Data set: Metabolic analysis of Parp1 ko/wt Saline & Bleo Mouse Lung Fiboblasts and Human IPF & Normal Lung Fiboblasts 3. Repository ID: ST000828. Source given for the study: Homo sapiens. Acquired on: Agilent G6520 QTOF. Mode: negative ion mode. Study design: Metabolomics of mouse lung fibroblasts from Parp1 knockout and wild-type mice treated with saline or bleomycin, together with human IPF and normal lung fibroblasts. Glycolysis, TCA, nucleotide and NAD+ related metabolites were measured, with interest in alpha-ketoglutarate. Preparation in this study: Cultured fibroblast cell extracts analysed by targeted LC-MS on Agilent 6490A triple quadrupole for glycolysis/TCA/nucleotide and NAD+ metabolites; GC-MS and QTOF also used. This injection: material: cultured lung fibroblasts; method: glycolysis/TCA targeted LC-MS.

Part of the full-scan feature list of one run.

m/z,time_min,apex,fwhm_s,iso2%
150.934,9.06,8.0e2,9,-
789.032,9.06,6.6e2,14,-
576.958,9.06,6.0e2,15,-
796.017,9.06,6.0e2,8,-
793.041,9.06,4.9e2,13,-
543.011,9.07,1.0e3,24,-
626.059,9.07,7.6e2,12,-
396.017,9.07,5.2e2,13,-
646.046,9.09,7.4e2,11,-
411.992,9.09,6.4e2,16,-
876.090,9.09,5.9e2,14,-
934.022,9.09,5.6e2,16,-
574.961,9.11,1.2e3,21,-
809.012,9.11,1.1e3,19,-
417.998,9.11,1.0e3,20,-
560.982,9.11,6.1e2,21,-
625.066,9.11,5.6e2,12,-
206.010,9.12,9.3e2,23,-
374.032,9.12,8.6e2,9,-
449.944,9.12,7.8e2,21,-
469.092,9.14,8.8e2,10,-
269.247,9.14,7.2e2,13,-
151.051,9.14,6.4e2,5,-
897.026,9.14,5.7e2,24,-
298.999,9.16,9.5e2,12,-
828.992,9.16,5.3e2,12,-
757.979,9.17,6.2e2,86,-
171.102,9.19,9.3e2,24,-
344.937,9.19,6.9e2,25,-
178.046,9.19,6.2e2,11,-
435.969,9.19,5.1e2,22,-
693.969,9.21,7.1e2,57,-
199.936,9.22,9.0e2,32,-
1008.007,9.22,8.5e2,27,-
158.082,9.22,5.1e2,7,-
405.203,9.24,9.3e2,21,-
417.074,9.24,5.4e2,8,-
269.243,9.26,6.0e2,7,-
417.069,9.26,5.9e2,8,-
725.520,9.27,6.5e2,4,-
242.176,9.27,6.0e2,16,-
328.962,9.27,5.4e2,7,-
199.167,9.27,5.3e2,13,-
173.007,9.27,5.0e2,7,-
884.004,9.27,5.0e2,86,-
796.023,9.29,6.3e2,30,-
299.001,9.31,9.6e2,8,-
357.930,9.31,5.8e2,15,-
211.065,9.31,5.6e2,6,-
262.058,9.32,8.6e2,4,-
897.010,9.32,6.4e2,18,-
150.935,9.32,6.1e2,5,-
113.021,9.32,5.1e2,14,-
253.216,9.36,1.2e3,92,-
715.973,9.36,5.8e2,32,-
201.036,9.39,5.7e2,10,-
269.247,9.41,9.3e2,48,-
279.231,9.41,6.2e2,16,-
150.938,9.41,5.3e2,8,-
417.068,9.44,6.1e2,12,-
345.086,9.46,6.4e2,18,-
380.993,9.46,5.5e2,19,-
249.975,9.51,5.1e2,11,-
225.080,9.51,5.0e2,24,-
263.052,9.52,1.0e3,29,-
138.019,9.52,5.5e2,14,-
250.039,9.54,5.5e2,8,-
271.088,9.54,5.1e2,7,-
142.018,9.56,6.8e2,17,-
116.070,9.56,6.6e2,5,-
882.019,9.56,5.9e2,16,-
185.154,9.56,5.8e2,10,-
345.008,9.57,6.8e2,12,-
387.020,9.57,6.7e2,21,-
197.806,9.57,6.1e2,35,-
897.017,9.57,6.1e2,78,-
935.965,9.57,6.0e2,4,-
969.002,9.57,5.3e2,14,-
176.987,9.59,1.1e3,34,-
208.071,9.59,9.8e2,23,-
299.003,9.59,9.3e2,19,-
1007.995,9.59,8.2e2,19,-
183.004,9.59,6.2e2,24,-
150.932,9.59,5.2e2,11,-
316.064,9.62,5.1e2,18,-
223.020,9.64,1.1e3,38,-
232.924,9.64,9.1e2,23,-
345.011,9.64,6.1e2,14,-
158.081,9.64,5.1e2,11,-
171.101,9.66,1.0e3,13,-
129.090,9.66,9.2e2,21,-
271.082,9.66,6.2e2,18,-
74.024,9.67,5.5e2,19,-
242.176,9.69,6.7e2,14,-
357.930,9.69,6.7e2,22,-
381.000,9.69,6.6e2,12,-
994.032,9.69,5.1e2,16,-
709.946,9.69,5.0e2,11,-
192.956,9.71,6.7e2,22,-
113.020,9.71,5.6e2,15,-
340.996,9.71,5.3e2,10,-
177.038,9.72,6.3e2,35,-
263.051,9.74,9.0e2,8,-
1045.998,9.74,7.0e2,7,-
269.241,9.74,6.2e2,7,-
125.005,9.74,6.0e2,11,-
174.991,9.77,8.1e2,55,-
118.968,9.77,7.2e2,14,-
796.023,9.77,6.0e2,17,-
345.091,9.79,6.8e2,7,-
387.014,9.79,6.2e2,12,-
152.933,9.81,5.0e2,13,-
223.018,9.82,8.4e2,16,-
232.920,9.82,7.4e2,10,-
125.000,9.82,6.2e2,9,-
828.983,9.82,5.8e2,45,-
345.012,9.86,5.5e2,10,-
171.102,9.87,8.3e2,9,-
279.232,9.87,7.7e2,12,-
325.015,9.87,6.4e2,12,-
232.926,9.87,6.1e2,11,-
305.247,9.87,5.9e2,7,-
262.062,9.91,6.4e2,27,-
303.230,9.91,5.9e2,48,-
387.021,9.91,5.7e2,30,-
423.098,9.91,5.5e2,7,-
195.810,9.92,5.8e2,10,-
417.076,9.92,5.3e2,25,-
709.936,9.92,5.1e2,26,-
177.036,9.94,5.3e2,5,-
347.011,9.94,5.1e2,8,-
211.066,9.94,5.0e2,12,-
271.085,10.01,6.9e2,10,-
116.072,10.01,6.2e2,17,-
235.179,10.02,8.2e2,51,-
115.039,10.02,5.3e2,42,-
282.250,10.02,5.1e2,7,-
227.068,10.04,7.1e2,8,-
152.938,10.04,5.9e2,19,-
249.974,10.04,5.8e2,8,-
208.072,10.06,7.8e2,19,-
909.052,10.06,6.8e2,6,-
147.067,10.07,5.0e2,14,-
171.102,10.09,9.1e2,18,-
142.018,10.11,7.1e2,13,-
258.916,10.12,5.7e2,10,-
262.065,10.12,5.0e2,9,-
142.021,10.19,9.3e2,10,-
271.155,10.19,6.7e2,10,-
387.015,10.19,6.5e2,16,-
1080.006,10.19,6.3e2,147,-
303.232,10.19,5.6e2,29,-
183.003,10.19,5.5e2,12,-
113.019,10.19,5.3e2,8,-
136.891,10.21,9.7e2,44,-
197.807,10.22,6.4e2,32,-
187.096,10.22,5.0e2,15,-
150.935,10.24,5.0e2,12,-
340.994,10.24,4.9e2,8,-
267.073,10.26,7.6e2,22,-
262.061,10.29,5.6e2,11,-
388.128,10.29,5.5e2,25,-
968.995,10.29,4.9e2,15,-
259.918,10.31,5.0e2,13,-
142.024,10.32,5.9e2,5,-
235.174,10.34,5.3e2,8,-
118.048,10.34,5.2e2,13,-
288.908,10.37,7.2e2,13,-
365.030,10.37,6.2e2,13,-
173.006,10.37,5.9e2,11,-
357.931,10.37,5.4e2,24,-
725.518,10.37,5.0e2,10,-
693.973,10.39,6.9e2,33,-
314.905,10.39,5.5e2,13,-
417.074,10.39,5.2e2,10,-
305.022,10.41,8.4e2,12,-
1007.993,10.41,8.3e2,21,-
709.940,10.41,7.7e2,20,-
356.994,10.41,6.5e2,10,-
388.132,10.41,6.5e2,23,-
242.174,10.41,5.9e2,16,-
347.008,10.41,5.6e2,12,-
253.219,10.42,9.6e2,4,-
336.900,10.42,5.9e2,13,-
276.932,10.44,8.7e2,7,-
356.989,10.44,6.9e2,9,-
435.081,10.44,5.6e2,17,-
286.911,10.46,1.1e3,14,-
215.032,10.46,9.2e2,12,-
194.905,10.46,8.3e2,15,-
276.046,10.46,6.7e2,21,-
279.233,10.46,6.4e2,29,-
195.035,10.46,5.3e2,10,-
1008.002,10.47,7.4e2,42,-
223.021,10.49,1.1e3,52,-
193.050,10.49,8.5e2,8,-
693.971,10.49,7.9e2,29,-
978.972,10.49,6.4e2,17,-
1046.006,10.49,6.4e2,49,-
271.081,10.49,6.3e2,25,-
989.014,10.49,5.8e2,10,-
429.007,10.49,4.9e2,8,-
250.039,10.51,7.1e2,30,-
208.071,10.51,6.6e2,15,-
340.998,10.51,5.5e2,14,-
417.068,10.51,5.0e2,8,-
257.924,10.52,6.3e2,14,-
994.023,10.52,5.3e2,39,-
435.085,10.54,7.5e2,7,-
271.157,10.54,5.6e2,16,-
960.995,10.54,5.4e2,35,-
345.088,10.56,9.3e2,75,-
157.085,10.56,5.3e2,9,-
121.034,10.57,7.7e2,9,-
387.022,10.57,6.6e2,17,-
883.998,10.57,6.0e2,11,-
882.034,10.57,5.0e2,10,-
305.025,10.59,9.4e2,10,-
187.098,10.59,5.5e2,10,-
701.190,10.61,1.0e3,25,-
171.102,10.61,8.6e2,19,-
208.068,10.61,6.3e2,8,-
116.070,10.62,5.4e2,22,-
171.137,10.64,1.2e3,15,-
176.989,10.64,5.6e2,13,-
269.246,10.66,6.5e2,32,-
195.810,10.66,6.0e2,22,-
299.000,10.67,9.9e2,20,-
174.990,10.67,8.6e2,24,-
417.071,10.69,5.6e2,7,-
262.059,10.71,6.5e2,8,-
199.169,10.72,6.8e2,44,-
525.295,10.74,7.1e2,8,-
279.229,10.74,6.7e2,10,-
142.017,10.74,6.2e2,11,-
316.063,10.74,6.1e2,36,-
1011.029,10.76,6.8e2,21,-
470.254,10.76,5.2e2,26,-
187.096,10.77,8.2e2,7,-
287.980,10.79,1.2e3,15,-
140.010,10.79,9.6e2,10,-
269.241,10.79,5.1e2,6,-
116.073,10.81,7.6e2,13,-
289.978,10.82,6.0e2,17,-
311.166,10.82,5.6e2,35,-
568.268,10.82,5.6e2,15,-
227.201,10.84,1.2e3,67,-
140.012,10.84,9.6e2,19,-
299.006,10.86,1.0e3,9,-
235.179,10.86,6.8e2,39,-
174.986,10.86,6.6e2,7,-
130.088,10.86,5.7e2,7,-
1034.990,10.86,5.6e2,40,-
603.959,10.87,5.2e2,33,-
232.924,10.92,7.4e2,25,-
522.283,10.94,7.3e2,12,-
253.217,10.96,1.2e3,33,-
544.265,10.96,7.7e2,15,-
171.135,10.97,1.1e3,5,-
728.993,10.97,7.9e2,100,-
157.085,10.97,5.3e2,10,-
305.022,10.99,8.7e2,11,-
709.941,10.99,5.4e2,18,-
250.041,11.01,7.9e2,10,-
271.087,11.01,5.0e2,9,-
325.014,11.02,5.6e2,25,-
882.022,11.02,5.0e2,29,-
1005.971,11.04,8.5e2,59,-
263.054,11.06,9.5e2,18,-
785.976,11.06,9.2e2,6,-
258.918,11.06,6.7e2,27,-
199.170,11.06,5.6e2,16,-
340.991,11.06,4.9e2,11,-
269.246,11.07,8.3e2,35,-
173.001,11.09,6.1e2,8,-
978.978,11.11,6.4e2,63,-
195.808,11.11,5.8e2,10,-
174.015,11.11,5.6e2,7,-
249.978,11.11,5.1e2,13,-
263.049,11.12,7.4e2,6,-
909.055,11.12,5.1e2,36,-
115.074,11.14,1.1e3,4,-
154.063,11.16,1.0e3,14,-
158.081,11.16,5.5e2,19,-
1046.006,11.17,5.2e2,61,-
256.079,11.21,6.4e2,12,-
242.174,11.21,5.0e2,10,-
305.025,11.22,6.4e2,5,-
856.974,11.22,6.0e2,9,-
316.057,11.22,5.9e2,8,-
345.093,11.24,6.5e2,6,-
173.011,11.24,5.0e2,7,-
124.008,11.26,8.1e2,11,-
208.069,11.26,6.2e2,19,-
232.922,11.27,7.5e2,8,-
909.044,11.27,5.0e2,8,-
129.091,11.31,8.2e2,39,-
223.020,11.31,7.1e2,18,-
249.974,11.31,5.4e2,9,-
176.988,11.32,9.9e2,8,-
299.004,11.32,9.5e2,27,-
235.179,11.34,8.9e2,8,-
383.112,11.34,6.2e2,20,-
187.094,11.34,5.8e2,21,-
250.041,11.37,6.2e2,15,-
325.016,11.37,5.2e2,10,-
263.053,11.39,8.2e2,13,-
253.217,11.41,9.5e2,50,-
232.926,11.41,7.0e2,15,-
152.995,11.42,1.1e3,16,-
171.102,11.42,9.4e2,60,-
279.232,11.44,7.1e2,5,-
345.088,11.46,7.9e2,18,-
174.991,11.47,7.5e2,24,-
286.908,11.47,6.4e2,12,-
276.049,11.47,5.4e2,21,-
311.170,11.47,4.9e2,10,-
154.061,11.49,5.4e2,11,-
193.054,11.51,1.1e3,78,-
199.169,11.51,6.0e2,19,-
195.810,11.52,8.4e2,24,-
263.049,11.54,6.5e2,5,-
1007.999,11.56,6.0e2,17,-
195.031,11.56,5.4e2,21,-
227.200,11.57,1.1e3,17,-
693.970,11.57,5.7e2,39,-
197.806,11.61,8.2e2,89,-
208.072,11.61,5.1e2,10,-
232.922,11.62,1.1e3,18,-
263.054,11.66,7.5e2,9,-
325.014,11.66,6.2e2,19,-
210.931,11.69,1.2e3,33,-
279.230,11.69,7.1e2,44,-
581.961,11.71,9.4e2,16,-
1080.008,11.71,6.6e2,49,-
249.973,11.71,5.3e2,11,-
199.168,11.71,5.1e2,20,-
417.072,11.72,4.9e2,31,-
115.075,11.77,1.2e3,66,-
1007.997,11.81,7.2e2,18,-
299.003,11.82,1.0e3,61,-
263.051,11.82,6.8e2,17,-
978.983,11.82,5.1e2,9,-
94.981,11.82,5.1e2,15,-
116.072,11.84,6.6e2,23,-
709.944,11.84,6.1e2,48,-
258.920,11.86,5.4e2,22,-
129.089,11.87,5.7e2,13,-
288.908,11.87,5.2e2,22,-
176.043,11.91,9.8e2,34,-
223.018,11.94,8.6e2,28,-
857.973,11.97,1.2e3,42,-
94.924,11.97,1.0e3,20,-
208.071,11.97,6.3e2,66,-
693.974,11.99,4.9e2,21,-
181.008,12.01,6.0e2,32,-
176.047,12.02,7.2e2,7,-
856.978,12.04,6.7e2,11,-
269.246,12.04,5.9e2,25,-
130.088,12.06,1.0e3,13,-
129.091,12.06,7.0e2,8,-
177.038,12.06,5.2e2,5,-
94.981,12.06,5.1e2,6,-
223.021,12.07,1.2e3,22,-
882.027,12.09,6.4e2,14,-
978.972,12.09,5.5e2,25,-
171.101,12.11,9.0e2,33,-
174.991,12.11,6.6e2,12,-
755.975,12.12,7.6e2,8,-
288.905,12.16,5.2e2,32,-
263.050,12.17,5.4e2,7,-
121.030,12.24,1.2e3,26,-
130.088,12.24,8.1e2,14,-
468.102,12.24,6.8e2,19,-
118.969,12.26,1.0e3,45,-
171.134,12.26,8.7e2,15,-
136.934,12.26,5.0e2,13,-
305.021,12.29,1.2e3,98,-
269.239,12.29,5.3e2,5,-
192.955,12.31,5.6e2,7,-
173.005,12.31,5.4e2,13,-
274.050,12.32,7.3e2,22,-
130.085,12.32,6.8e2,18,-
199.168,12.32,6.4e2,8,-
150.886,12.32,5.8e2,29,-
152.882,12.34,6.7e2,21,-
271.084,12.34,5.5e2,25,-
268.802,12.34,5.0e2,16,-
1007.993,12.39,6.0e2,16,-
279.233,12.39,5.6e2,12,-
181.005,12.41,6.8e2,10,-
195.807,12.41,5.6e2,7,-
325.015,12.41,5.0e2,11,-
387.023,12.42,5.5e2,11,-
115.075,12.44,1.1e3,61,-
470.105,12.44,7.2e2,30,-
984.013,12.46,1.0e3,6,-
982.314,12.47,8.1e2,7,-
129.091,12.47,7.6e2,48,-
452.092,12.49,8.3e2,31,-
